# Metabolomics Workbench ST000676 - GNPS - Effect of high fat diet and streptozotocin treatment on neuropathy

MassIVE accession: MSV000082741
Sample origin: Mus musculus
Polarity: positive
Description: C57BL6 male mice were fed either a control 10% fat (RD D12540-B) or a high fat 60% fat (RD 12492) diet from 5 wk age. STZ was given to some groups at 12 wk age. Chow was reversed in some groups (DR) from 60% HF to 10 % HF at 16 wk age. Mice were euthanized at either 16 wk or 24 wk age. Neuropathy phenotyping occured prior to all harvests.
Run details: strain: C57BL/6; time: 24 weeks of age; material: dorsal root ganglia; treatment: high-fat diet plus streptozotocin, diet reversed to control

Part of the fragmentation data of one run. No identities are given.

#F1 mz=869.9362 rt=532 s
[184.0737, 163] [664.6185, 33] [686.6195, 128] [764.7042, 1000] [810.6058, 207] [826.5887, 31] [844.6672, 54] [844.7114, 58] [866.6525, 57] [866.6883, 29]

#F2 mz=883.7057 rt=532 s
[184.0729, 104] [689.6514, 26] [711.6281, 55] [764.6990, 23] [835.6256, 99] [872.7141, 1000] [873.7237, 85] [883.7059, 315]

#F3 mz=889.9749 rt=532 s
[354.4101, 1000] [536.5754, 50] [689.6511, 41] [690.6467, 181] [704.6666, 131] [830.6496, 30] [831.6710, 118] [854.7335, 47] [889.9848, 347]

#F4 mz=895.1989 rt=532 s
[146.9808, 113] [689.6467, 224] [690.6553, 128] [711.6293, 760] [712.6315, 540] [835.6225, 1000] [836.6243, 871] [892.8331, 47] [895.1977, 481]

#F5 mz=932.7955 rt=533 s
[184.0743, 67] [603.5344, 24] [615.5057, 42] [873.7139, 133] [874.7223, 1000] [894.6881, 23] [897.7522, 35] [932.7832, 345]

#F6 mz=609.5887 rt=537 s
[268.2972, 421] [269.3041, 352] [326.3425, 244] [341.3632, 194] [522.5671, 405] [536.5753, 798] [551.5938, 619] [578.6189, 269] [591.5646, 269] [591.6282, 1000]

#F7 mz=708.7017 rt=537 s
[59.0630, 57] [407.3161, 92] [409.3329, 167] [411.3478, 77] [435.3517, 41] [575.5012, 50] [603.5309, 173] [647.4606, 50] [650.6456, 170] [708.6915, 1000]

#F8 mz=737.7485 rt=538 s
[88.1118, 127] [579.5421, 103] [593.3817, 57] [632.6221, 99] [650.6453, 674] [679.6844, 146] [679.7202, 47] [702.5779, 187] [720.5239, 738] [737.7490, 1000]

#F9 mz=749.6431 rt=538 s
[184.0704, 563] [452.5033, 374] [452.5228, 327] [453.5309, 500] [634.5844, 408] [662.6072, 281] [662.6781, 1000] [691.6478, 223] [706.4971, 269] [709.3749, 366]

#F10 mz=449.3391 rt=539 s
[59.0630, 627] [449.3396, 1000]

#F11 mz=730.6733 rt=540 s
[339.2901, 115] [392.2933, 70] [452.5212, 1000] [589.5538, 33]

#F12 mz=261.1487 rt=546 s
[97.9949, 59] [98.9731, 1000] [99.9818, 119] [142.0373, 94] [158.9990, 299] [159.9955, 100] [160.0396, 300] [175.0793, 157] [201.0685, 112] [226.1549, 238]

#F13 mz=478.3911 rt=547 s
[88.1129, 1000] [478.3879, 982]

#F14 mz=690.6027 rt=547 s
[282.3167, 23] [283.3264, 20] [300.3271, 44] [412.4512, 1000] [575.5137, 34]

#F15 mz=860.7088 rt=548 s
[184.0729, 102] [277.2114, 10] [412.4532, 44] [413.4529, 35] [549.4850, 12] [587.4660, 22] [589.4986, 14] [675.6288, 211] [843.7082, 54] [860.7115, 1000]

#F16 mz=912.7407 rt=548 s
[184.0718, 53] [522.5697, 24] [543.3135, 26] [601.5140, 23] [613.4824, 58] [615.4987, 108] [793.7358, 79] [825.5727, 108] [895.7410, 175] [912.7393, 1000]

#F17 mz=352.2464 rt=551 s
[59.0678, 21] [74.0975, 1000] [86.0958, 56] [109.1035, 21] [149.0169, 24] [335.3121, 110] [352.2443, 525]

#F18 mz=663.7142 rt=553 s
[327.0791, 30] [383.1451, 76] [439.2043, 294] [495.2668, 906] [551.3315, 803] [564.6014, 82] [607.3945, 1000] [640.6278, 53] [645.6819, 22] [646.6315, 30]

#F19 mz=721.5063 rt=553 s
[59.0617, 66] [360.3545, 117] [397.2789, 109] [564.6042, 63] [580.5272, 106] [606.5555, 380] [640.6290, 339] [703.7070, 71] [704.7205, 67] [721.5086, 1000]

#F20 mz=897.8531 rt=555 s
[207.9957, 45] [542.4733, 42] [543.4719, 69] [615.4982, 40] [690.6417, 45] [712.6314, 31] [714.6422, 44] [792.7349, 765] [838.6323, 77] [897.8497, 1000]

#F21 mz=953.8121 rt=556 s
[149.0222, 69] [205.0855, 80] [279.1596, 249] [360.3513, 70] [564.6017, 27] [640.6288, 1000] [658.6412, 47] [675.6645, 458] [895.7097, 46]

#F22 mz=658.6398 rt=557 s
[360.3517, 161] [640.6298, 1000]

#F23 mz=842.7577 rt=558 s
[184.0737, 115] [452.5196, 55] [564.6108, 1000] [657.5948, 21] [842.7600, 164]

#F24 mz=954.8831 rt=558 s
[564.6100, 1000] [603.5489, 27] [640.6211, 46] [641.6313, 103] [676.6606, 59] [676.6895, 25] [894.7008, 88] [894.7478, 43] [896.6946, 62] [896.7366, 40]

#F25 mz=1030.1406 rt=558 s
[466.5360, 1000] [480.5001, 45] [480.5369, 43] [481.5204, 87] [508.5146, 49] [550.5947, 21] [1030.1376, 318]

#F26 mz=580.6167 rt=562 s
[256.2616, 41] [284.2932, 31] [285.2966, 42] [301.1404, 1000] [302.1445, 930] [338.3812, 31] [517.4541, 30] [534.5993, 543] [562.5949, 44] [562.6263, 65]

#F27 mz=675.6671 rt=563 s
[360.3525, 147] [640.6309, 1000] [658.6422, 25] [675.6694, 138]

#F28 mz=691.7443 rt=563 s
[102.1288, 23] [301.1414, 267] [413.2679, 1000] [590.6254, 85] [604.6404, 257] [656.6458, 28]

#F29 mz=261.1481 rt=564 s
[98.9755, 1000] [140.0010, 404] [159.0035, 457] [159.0303, 161] [159.9992, 520] [160.0331, 216] [200.0192, 121] [201.0666, 786] [202.0415, 182] [203.1374, 243]

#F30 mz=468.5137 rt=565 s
[62.0614, 641] [133.0836, 44] [197.0857, 107] [198.0879, 63] [264.1200, 62] [380.3917, 1000] [394.3985, 253] [397.4254, 76] [408.1276, 103] [451.4649, 760]

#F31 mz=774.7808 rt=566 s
[184.0730, 551] [338.3402, 574] [339.2841, 232] [339.2951, 417] [382.4419, 649] [383.4411, 1000] [384.4453, 522] [659.6039, 599] [687.6880, 428] [716.7368, 243]

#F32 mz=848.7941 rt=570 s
[184.0753, 14] [480.5582, 36] [591.5048, 10] [592.4916, 10] [592.5082, 15] [661.6295, 11] [662.6094, 12] [662.6395, 13] [663.6224, 113] [848.7994, 1000]

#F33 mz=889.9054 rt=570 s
[184.0731, 222] [426.4651, 287] [575.5084, 249] [576.5079, 320] [590.4901, 401] [615.5008, 187] [616.4993, 411] [704.6641, 534] [872.7408, 1000] [889.9063, 274]

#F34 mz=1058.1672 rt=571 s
[480.5519, 1000] [481.5551, 103] [482.5565, 32] [1058.1661, 330]

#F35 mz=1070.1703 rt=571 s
[480.5517, 1000] [481.5540, 42] [1009.8215, 22] [1070.1711, 363]

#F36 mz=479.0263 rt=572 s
[88.1126, 1000] [89.1157, 144] [284.3339, 36] [358.9626, 27]

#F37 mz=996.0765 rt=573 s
[264.2694, 66] [265.2736, 29] [480.5523, 490] [549.5419, 25] [559.5676, 25] [576.5687, 23] [577.5767, 44] [977.8646, 1000] [996.0695, 521]

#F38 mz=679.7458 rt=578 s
[88.1128, 109] [592.6400, 1000] [679.7451, 264]

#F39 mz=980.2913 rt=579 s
[221.0833, 22] [281.0513, 73] [295.1087, 23] [341.0190, 28] [355.0765, 44] [400.9849, 21] [429.0854, 115] [503.1030, 69] [895.6920, 32] [980.2844, 1000]

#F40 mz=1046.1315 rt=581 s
[383.4572, 52] [454.5038, 439] [494.5654, 501] [495.5751, 1000] [496.5739, 458] [592.6406, 584] [602.6071, 47] [764.6998, 47] [987.8782, 131] [1028.8759, 91]

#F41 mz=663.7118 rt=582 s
[88.1124, 45] [383.1440, 33] [439.2029, 110] [495.2659, 410] [551.3283, 377] [576.6063, 650] [605.6411, 39] [607.3898, 452] [645.6580, 22] [663.7080, 1000]

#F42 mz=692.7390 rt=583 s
[301.1408, 215] [302.1455, 140] [354.3702, 55] [355.3744, 74] [413.2672, 498] [414.2716, 727] [494.5720, 92] [577.5219, 1000] [605.6429, 152] [634.6854, 862]

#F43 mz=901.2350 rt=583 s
[184.0726, 162] [595.7564, 15] [595.7827, 18] [596.7730, 175] [597.7750, 139] [598.7936, 15] [611.8766, 21] [612.8858, 157] [613.8829, 18] [901.2302, 1000]

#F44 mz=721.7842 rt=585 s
[59.0618, 154] [116.1417, 131] [397.2699, 107] [580.5229, 131] [580.5450, 186] [606.5552, 639] [606.6597, 199] [634.6870, 1000] [663.7261, 677] [703.7153, 606]

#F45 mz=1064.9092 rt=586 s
[264.2689, 38] [590.5925, 21] [602.5897, 147] [604.6095, 21] [620.6013, 135] [1046.9021, 1000] [1064.9099, 343]

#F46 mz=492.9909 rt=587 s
[57.0716, 52] [60.0821, 67] [102.1288, 1000] [103.1319, 248] [240.2661, 80] [242.2798, 134] [282.3137, 232] [284.3374, 87] [433.1461, 36] [490.9714, 77]

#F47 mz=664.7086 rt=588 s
[59.0630, 40] [284.2934, 101] [495.2701, 41] [496.2706, 77] [552.3349, 77] [606.6538, 775] [608.3956, 100] [629.6581, 34] [647.6635, 54] [664.7098, 1000]

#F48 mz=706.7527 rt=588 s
[184.0740, 28] [340.3526, 14] [494.5671, 16] [591.5319, 13] [605.6478, 10] [619.6606, 81] [648.7042, 125] [688.7339, 102] [689.7085, 29] [706.7436, 1000]

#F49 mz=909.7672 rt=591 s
[59.0627, 38] [655.5080, 7] [822.7628, 6] [822.7977, 10] [823.6680, 7] [824.6838, 188] [851.6856, 8] [892.6823, 6] [909.7579, 1000]

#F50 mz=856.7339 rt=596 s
[508.5797, 122] [509.5918, 112] [559.4758, 62] [573.4859, 49] [578.6552, 98] [599.5051, 61] [791.5531, 73] [839.7083, 56] [849.6946, 137] [856.7445, 1000]

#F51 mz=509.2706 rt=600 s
[256.3000, 928] [257.3025, 445] [284.3305, 1000] [285.3345, 585] [506.9627, 372]

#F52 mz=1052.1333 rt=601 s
[508.5833, 1000] [624.6295, 24] [625.6312, 36] [1033.9180, 142] [1052.1379, 950]

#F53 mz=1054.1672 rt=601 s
[508.5825, 1000] [509.5853, 384] [510.5874, 197] [1035.9073, 25]

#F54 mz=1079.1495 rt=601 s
[184.0718, 29] [508.5824, 1000] [509.5869, 51] [632.6185, 52] [634.6262, 31] [650.6407, 37] [651.6501, 50] [652.6512, 53] [1060.9425, 586] [1079.1570, 823]

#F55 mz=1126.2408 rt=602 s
[506.5634, 44] [508.5814, 1000] [509.5952, 70] [510.6007, 23] [520.5823, 31] [522.5724, 198] [548.6113, 29] [618.6529, 33] [1065.8854, 31] [1114.9237, 217]

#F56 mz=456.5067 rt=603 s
[283.3174, 30] [300.3252, 243] [301.3288, 1000] [302.3322, 884] [329.3649, 22] [357.3899, 56] [358.3915, 96] [456.5038, 889]

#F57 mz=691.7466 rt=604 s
[88.1116, 23] [301.1399, 78] [352.3530, 14] [394.3686, 24] [394.4043, 22] [413.2663, 262] [576.5129, 16] [604.6393, 235] [633.6716, 18] [691.7407, 1000]

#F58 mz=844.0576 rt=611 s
[184.0737, 1000] [523.4607, 266] [534.5911, 403] [550.5826, 307] [564.6078, 759] [565.6066, 415] [565.6368, 415] [659.5847, 874] [756.7488, 240] [825.8575, 251]

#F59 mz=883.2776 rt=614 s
[578.8204, 293] [579.8303, 244] [580.8315, 177] [581.8380, 64] [600.5138, 120] [601.5107, 59] [610.8787, 198] [611.8727, 98] [613.9137, 100] [883.2783, 1000]

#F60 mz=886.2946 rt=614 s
[573.5058, 13] [580.8401, 37] [581.8337, 554] [582.8338, 24] [582.8547, 29] [589.5244, 16] [612.8848, 23] [613.8909, 277] [614.9042, 21] [886.2991, 1000]

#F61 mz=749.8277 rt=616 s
[102.1275, 180] [648.7054, 955] [662.7184, 152] [749.8271, 1000]

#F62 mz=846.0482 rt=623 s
[184.0698, 311] [536.6155, 1000] [537.6204, 284] [548.5621, 57] [573.4967, 205] [660.5906, 220] [660.6378, 63] [661.5869, 94] [661.6240, 465] [827.8608, 70]

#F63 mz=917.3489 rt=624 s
[610.9081, 39] [611.8810, 282] [612.8857, 1000] [613.8919, 807] [614.8980, 204] [914.4126, 41] [917.3477, 902]

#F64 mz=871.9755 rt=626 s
[184.0741, 423] [536.6265, 121] [537.6256, 152] [573.4875, 229] [575.5012, 104] [592.6774, 165] [593.6541, 1000] [599.5073, 112] [687.6221, 151] [871.9709, 125]

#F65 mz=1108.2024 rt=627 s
[536.6146, 797] [663.6810, 19] [1089.9803, 232] [1108.1996, 1000]

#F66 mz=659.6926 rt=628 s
[536.6109, 1000] [538.6121, 91] [659.6841, 300]

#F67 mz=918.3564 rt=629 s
[612.8871, 172] [613.8915, 893] [614.8986, 175] [918.3537, 1000]

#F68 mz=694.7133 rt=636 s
[281.2858, 33] [282.3153, 32] [319.3321, 29] [323.3305, 49] [337.3469, 66] [379.3959, 74] [579.5356, 416] [634.6550, 76] [676.7001, 153] [694.7126, 1000]

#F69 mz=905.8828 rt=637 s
[266.2553, 20] [602.5236, 46] [603.5332, 244] [604.5390, 688] [605.5421, 1000] [606.5457, 861] [607.5574, 81] [608.5610, 63] [888.8046, 131] [902.9296, 20]

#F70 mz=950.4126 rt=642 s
[603.5285, 10] [605.5518, 13] [612.8945, 22] [613.8937, 208] [614.8915, 25] [644.9324, 27] [645.9440, 357] [646.9581, 36] [882.7570, 9] [950.4108, 1000]

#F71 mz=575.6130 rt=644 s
[280.1666, 157] [557.5857, 81] [557.6039, 190] [562.8478, 134] [564.6442, 1000] [565.6382, 186] [566.0152, 156] [566.0460, 67] [566.3829, 89] [566.5616, 160]

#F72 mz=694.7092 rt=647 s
[281.2822, 35] [323.3323, 55] [337.3483, 37] [338.3816, 35] [370.3506, 60] [371.3641, 52] [379.3940, 75] [579.5364, 1000] [676.7001, 233] [694.7138, 750]

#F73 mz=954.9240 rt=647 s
[287.2386, 26] [564.6450, 1000] [605.5530, 49] [607.5588, 22] [627.5318, 51] [633.5848, 148] [653.5494, 76] [655.5612, 36] [655.5837, 24] [937.8282, 89]

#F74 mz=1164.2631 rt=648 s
[564.6425, 861] [632.6425, 31] [650.6502, 116] [651.6279, 23] [651.6519, 130] [653.6657, 25] [1146.0367, 52] [1164.2640, 1000]

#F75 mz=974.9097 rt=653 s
[88.1125, 83] [356.3876, 41] [579.5327, 54] [580.5538, 41] [872.7734, 174] [872.8073, 48] [873.7771, 1000] [956.9393, 114] [957.8341, 44] [974.8994, 399]

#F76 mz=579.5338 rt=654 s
[253.2518, 17] [301.1420, 376] [577.6868, 9] [577.8188, 14] [579.5368, 1000]

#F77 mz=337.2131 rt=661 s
[59.0618, 1000] [254.1476, 33] [337.2145, 553]

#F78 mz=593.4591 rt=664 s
[284.3309, 159] [285.3345, 95] [340.3935, 169] [341.3960, 154] [591.7894, 1000]

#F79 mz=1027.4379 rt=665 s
[633.9372, 139] [634.9362, 1000] [635.9403, 121] [635.9622, 41] [760.0206, 158] [1027.4297, 995]

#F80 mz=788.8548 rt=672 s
[184.0727, 112] [284.2958, 39] [340.3567, 42] [603.5368, 76] [742.8172, 114] [770.8163, 6] [771.8198, 9] [786.3499, 7] [788.8575, 1000]

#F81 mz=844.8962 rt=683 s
[184.0721, 233] [547.4705, 27] [566.6565, 36] [659.5990, 343] [786.5949, 22] [786.8483, 1000] [791.8306, 21] [798.8771, 27] [827.8880, 28] [841.9769, 28]

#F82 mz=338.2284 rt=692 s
[59.0624, 536] [60.0652, 88] [60.0827, 229] [88.1120, 42] [149.0255, 59] [256.2648, 57] [280.1004, 57] [303.3132, 86] [321.3103, 97] [338.2255, 1000]

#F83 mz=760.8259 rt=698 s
[184.0731, 217] [743.8040, 9] [758.1764, 8] [760.8309, 1000]

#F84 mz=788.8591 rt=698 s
[184.0726, 120] [185.0776, 6] [392.2839, 7] [520.5487, 9] [548.5862, 12] [603.5378, 94] [770.8098, 5] [771.7985, 10] [786.0694, 5] [788.8598, 1000]

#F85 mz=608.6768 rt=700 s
[268.3004, 7] [282.3159, 155] [296.3321, 6] [454.4997, 17] [520.5819, 138] [538.5947, 19] [606.7308, 5] [608.6749, 1000]

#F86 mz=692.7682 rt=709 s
[244.2633, 18] [282.3148, 30] [301.1415, 55] [302.1446, 38] [310.3462, 16] [328.3574, 19] [413.2672, 120] [414.2706, 186] [577.5200, 130] [692.7652, 1000]

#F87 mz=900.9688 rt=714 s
[601.5222, 32] [842.9095, 1000] [900.9637, 519]

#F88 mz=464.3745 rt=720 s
[74.0975, 559] [207.0299, 51] [223.0652, 40] [343.0339, 37] [429.0964, 46] [429.2606, 41] [431.0907, 92] [447.1269, 191] [447.3405, 42] [464.3741, 1000]

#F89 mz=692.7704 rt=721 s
[282.3154, 54] [286.3111, 31] [300.3271, 60] [328.3598, 147] [370.4063, 51] [413.2673, 56] [414.2694, 86] [454.4993, 42] [577.5217, 127] [692.7669, 1000]

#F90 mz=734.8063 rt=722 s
[160.1716, 10] [184.0741, 312] [538.5891, 9] [593.5577, 23] [609.2852, 9] [691.5251, 15] [717.7557, 16] [732.2327, 20] [734.8116, 1000]

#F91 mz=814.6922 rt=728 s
[184.0730, 159] [536.6188, 46] [607.5612, 22] [616.6056, 25] [629.5496, 73] [634.6340, 62] [652.6696, 31] [796.6593, 30] [796.6923, 55] [814.6909, 1000]

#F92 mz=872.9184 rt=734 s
[184.0723, 217] [575.5064, 30] [687.6287, 283] [826.9132, 1000] [854.9199, 77]

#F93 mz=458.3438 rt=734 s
[88.1134, 134] [132.1438, 59] [165.0908, 59] [315.1787, 344] [386.0806, 60] [398.2854, 178] [402.2033, 61] [441.2657, 64] [441.3223, 660] [458.3482, 1000]

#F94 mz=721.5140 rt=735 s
[59.0620, 149] [272.2944, 1000] [273.3008, 614] [300.3276, 387] [301.3300, 209] [338.3715, 113] [340.3949, 146] [451.2160, 160] [580.5350, 109] [606.5496, 406]
